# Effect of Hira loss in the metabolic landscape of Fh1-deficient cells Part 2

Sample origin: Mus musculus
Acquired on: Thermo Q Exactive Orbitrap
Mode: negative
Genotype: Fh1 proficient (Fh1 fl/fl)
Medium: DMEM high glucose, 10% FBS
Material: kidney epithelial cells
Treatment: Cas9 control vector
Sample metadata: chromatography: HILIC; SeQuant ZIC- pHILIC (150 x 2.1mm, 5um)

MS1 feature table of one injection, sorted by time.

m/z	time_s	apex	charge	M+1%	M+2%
334.923	1071	3.2e5	-	-	-
100.220	1071	3.0e5	-	-	-
166.952	1071	2.3e5	-	-	-
295.405	1073	1.0e6	-	-	-
162.953	1073	1.0e6	-	-	-
468.856	1073	9.7e5	-	-	-
162.967	1073	9.4e5	-	-	-
250.940	1073	9.3e5	-	-	-
400.841	1073	8.5e5	-	-	-
188.930	1073	8.0e5	-	-	-
294.886	1073	7.6e5	-	-	-
866.719	1073	7.5e5	-	-	-
462.869	1073	7.4e5	-	-	-
100.002	1073	6.3e5	-	-	-
355.902	1073	6.2e5	-	-	-
792.242	1073	6.0e5	-	-	-
588.836	1073	5.8e5	-	-	-
186.972	1073	5.4e5	-	-	-
769.772	1073	5.2e5	-	-	-
228.947	1073	4.9e5	-	-	-
800.770	1073	4.7e5	-	-	-
100.989	1073	4.5e5	-	-	-
420.865	1073	4.3e5	-	-	-
100.982	1073	4.2e5	-	-	-
352.863	1073	3.9e5	-	-	-
166.950	1073	3.8e5	-	-	-
363.887	1073	3.5e5	-	-	-
122.963	1073	3.3e5	-	-	-
602.308	1073	3.1e5	-	-	-
473.860	1073	3.0e5	-	-	-
354.926	1073	3.0e5	-	-	-
199.955	1073	2.9e5	-	-	-
74.962	1073	1.8e5	-	-	-
162.903	1073	1.7e5	-	-	-
83.726	1073	1.5e5	-	-	-
91.640	1073	1.3e5	-	-	-
633.295	1074	9.7e5	2	49	-
568.833	1074	9.6e5	-	-	-
707.770	1074	9.4e5	-	-	-
388.888	1074	9.2e5	-	-	-
537.832	1074	8.1e5	-	-	-
674.798	1074	8.0e5	-	-	-
621.816	1074	7.7e5	-	-	-
864.719	1074	7.0e5	-	-	-
686.277	1074	6.8e5	2	97	-
431.869	1074	5.8e5	-	-	-
789.404	1074	5.7e5	-	-	-
683.440	1074	5.1e5	-	-	-
383.890	1074	4.7e5	-	-	-
168.973	1074	4.4e5	-	-	-
580.313	1074	4.1e5	2	115	-
574.820	1074	3.6e5	-	-	-
208.954	1074	2.0e5	-	-	-
811.764	1074	1.8e5	-	-	-
480.853	1074	1.7e5	-	-	-
878.210	1074	1.6e5	-	-	-
91.639	1074	1.5e5	-	-	-
392.855	1074	1.5e5	-	-	-
163.994	1074	1.4e5	-	-	-
666.281	1075	9.8e5	2	80	-
168.962	1075	9.0e5	-	-	-
719.263	1075	8.8e5	2	96	-
84.991	1075	8.3e5	-	-	-
522.864	1075	7.7e5	-	-	-
897.707	1075	7.0e5	-	-	-
180.926	1075	7.0e5	-	-	-
767.416	1075	6.2e5	-	-	-
82.974	1075	6.1e5	-	-	-
838.058	1075	5.3e5	-	-	-
822.753	1075	5.2e5	-	-	-
253.927	1075	5.1e5	-	-	-
825.228	1075	5.1e5	-	-	-
739.260	1075	5.0e5	2	93	-
860.047	1075	5.0e5	-	-	-
772.246	1075	5.0e5	2	76	-
165.973	1075	4.9e5	-	-	-
142.996	1075	4.7e5	-	-	-
146.980	1075	4.1e5	-	-	-
244.963	1075	3.9e5	-	-	-
855.726	1075	3.9e5	-	-	-
293.920	1075	3.7e5	-	-	-
628.829	1075	3.0e5	-	-	-
399.884	1075	3.0e5	-	-	-
436.845	1075	1.7e5	-	-	-
359.892	1075	1.7e5	-	-	-
147.963	1075	1.4e5	-	-	-
91.996	1075	1.2e5	-	-	-
340.909	1075	8.4e4	-	-	-
408.884	1076	9.6e5	-	-	-
560.317	1076	9.2e5	2	67	-
489.854	1076	8.4e5	-	-	-
749.763	1076	7.2e5	-	-	-
780.763	1076	5.8e5	-	-	-
555.826	1076	5.5e5	-	-	-
732.095	1076	5.3e5	-	-	-
303.910	1076	4.6e5	-	-	-
845.225	1076	4.4e5	-	-	-
727.780	1076	4.3e5	-	-	-
486.856	1076	4.2e5	-	-	-
257.922	1076	4.0e5	-	-	-
180.961	1076	3.6e5	-	-	-
286.925	1076	3.4e5	-	-	-
128.981	1076	2.9e5	-	-	-
595.818	1076	2.4e5	-	-	-
73.728	1076	1.6e5	-	-	-
379.890	1076	1.5e5	-	-	-
813.736	1078	8.8e5	-	-	-
150.962	1078	8.1e5	-	-	-
495.842	1078	7.3e5	-	-	-
211.953	1078	5.0e5	-	-	-
100.982	1078	4.2e5	-	-	-
873.379	1078	3.9e5	-	-	-
610.825	1078	3.4e5	-	-	-
187.955	1078	3.1e5	-	-	-
321.915	1078	2.6e5	-	-	-
163.017	1078	2.1e5	-	-	-
227.948	1078	1.3e5	-	-	-
485.854	1079	6.5e5	-	-	-
123.971	1079	6.3e5	-	-	-
191.950	1079	4.7e5	-	-	-
207.953	1079	4.4e5	-	-	-
162.981	1079	4.2e5	-	-	-
122.972	1079	4.0e5	-	-	-
162.938	1079	3.9e5	-	-	-
228.896	1079	3.6e5	-	-	-
166.965	1079	3.5e5	-	-	-
228.951	1079	3.0e5	-	-	-
403.878	1079	2.6e5	-	-	-
100.995	1079	2.6e5	-	-	-
231.943	1079	2.5e5	-	-	-
81.015	1079	2.4e5	-	-	-
100.975	1079	1.6e5	-	-	-
109.986	1079	1.4e5	-	-	-
188.965	1079	1.3e5	-	-	-
103.028	1079	1.1e5	-	-	-
122.981	1079	9.3e4	-	-	-
228.958	1080	5.2e5	-	-	-
246.898	1080	4.4e5	-	-	-
124.972	1080	4.3e5	-	-	-
162.971	1080	3.9e5	-	-	-
228.913	1080	3.5e5	-	-	-
138.999	1080	3.1e5	-	-	-
188.925	1080	2.7e5	-	-	-
381.880	1080	2.2e5	-	-	-
390.380	1080	2.2e5	-	-	-
100.991	1080	2.1e5	-	-	-
85.986	1081	2.1e5	-	-	-
640.782	1083	3.6e5	-	-	-
673.766	1083	2.8e5	-	-	-
100.975	1083	2.7e5	-	-	-
100.996	1083	1.9e5	-	-	-
188.913	1083	1.8e5	-	-	-
734.736	1084	7.2e5	-	-	-
668.764	1084	5.0e5	-	-	-
620.785	1084	3.9e5	-	-	-
567.803	1084	3.8e5	-	-	-
461.837	1084	3.3e5	-	-	-
606.789	1084	2.6e5	-	-	-
356.375	1084	2.3e5	-	-	-
432.874	1084	2.1e5	-	-	-
376.371	1084	2.1e5	-	-	-
394.861	1085	7.3e5	-	-	-
372.878	1085	6.9e5	-	-	-
750.710	1085	5.6e5	-	-	-
383.857	1085	5.0e5	-	-	-
328.889	1085	4.7e5	-	-	-
856.675	1085	4.3e5	-	-	-
378.866	1085	2.0e5	-	-	-
498.846	1085	1.7e5	-	-	-
564.798	1085	1.6e5	-	-	-
644.746	1087	9.5e5	-	-	-
363.861	1087	9.4e5	-	-	-
578.773	1087	7.9e5	-	-	-
424.829	1087	7.0e5	-	-	-
84.009	1087	6.1e5	-	-	-
284.899	1087	5.9e5	-	-	-
293.899	1087	5.9e5	-	-	-
286.917	1087	5.6e5	-	-	-
359.871	1087	4.4e5	-	-	-
272.901	1087	4.0e5	-	-	-
326.909	1087	3.8e5	-	-	-
253.906	1087	3.4e5	-	-	-
302.891	1087	3.3e5	-	-	-
474.807	1087	3.2e5	-	-	-
540.780	1087	2.6e5	-	-	-
622.763	1087	2.5e5	-	-	-
290.894	1087	2.2e5	-	-	-
312.894	1087	2.0e5	-	-	-
488.783	1088	1.0e6	-	-	-
532.773	1088	1.0e6	-	-	-
388.853	1088	8.7e5	-	-	-
410.835	1088	7.9e5	-	-	-
266.914	1088	6.8e5	-	-	-
187.934	1088	6.1e5	-	-	-
660.719	1088	5.0e5	-	-	-
375.845	1088	5.0e5	-	-	-
594.747	1088	4.9e5	-	-	-
309.873	1088	4.3e5	-	-	-
220.945	1088	4.0e5	-	-	-
472.834	1088	3.3e5	-	-	-
